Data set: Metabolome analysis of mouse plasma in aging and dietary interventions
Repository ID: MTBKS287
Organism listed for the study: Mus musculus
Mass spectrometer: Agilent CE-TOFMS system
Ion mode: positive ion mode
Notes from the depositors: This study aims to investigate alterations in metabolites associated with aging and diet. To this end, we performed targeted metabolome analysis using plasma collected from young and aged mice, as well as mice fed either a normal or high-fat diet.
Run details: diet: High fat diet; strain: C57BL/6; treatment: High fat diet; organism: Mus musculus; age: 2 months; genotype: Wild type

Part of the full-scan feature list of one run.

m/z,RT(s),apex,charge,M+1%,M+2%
66.643,1174,4.3e3,-,-,-
251.073,1174,3.0e3,-,-,-
65.743,1175,1.3e4,-,-,-
67.602,1176,2.3e3,-,-,-
66.024,1177,8.6e3,-,-,-
66.799,1178,3.6e3,-,-,-
87.082,1178,2.5e3,-,-,-
64.923,1178,2.3e3,-,-,-
66.813,1178,3.7e3,-,-,-
67.389,1178,2.3e3,-,-,-
487.365,1179,3.1e3,-,-,-
55.037,1180,1.1e4,-,-,-
68.023,1180,3.8e3,-,-,-
97.216,1180,2.3e3,-,-,-
66.286,1182,7.1e3,-,-,-
311.260,1182,4.1e3,-,-,-
162.990,1182,3.8e3,-,-,-
101.009,1182,2.8e3,-,-,-
125.043,1182,2.6e3,-,-,-
116.996,1182,5.5e3,-,-,-
355.287,1182,5.3e3,-,-,-
165.007,1182,2.7e3,-,-,-
65.921,1184,1.0e4,-,-,-
64.020,1185,2.8e3,-,-,-
66.817,1186,3.7e3,-,-,-
67.209,1186,3.1e3,-,-,-
129.032,1187,1.1e4,-,-,-
66.258,1187,7.6e3,-,-,-
251.080,1187,2.6e3,-,-,-
413.330,1188,3.1e3,-,-,-
66.794,1188,3.7e3,-,-,-
297.244,1188,2.7e3,-,-,-
125.039,1188,2.5e3,-,-,-
66.775,1189,3.8e3,-,-,-
267.228,1190,2.5e3,-,-,-
64.932,1190,2.4e3,-,-,-
83.149,1191,2.6e3,-,-,-
66.028,1192,8.5e3,-,-,-
66.399,1192,6.0e3,-,-,-
182.038,1192,3.0e3,-,-,-
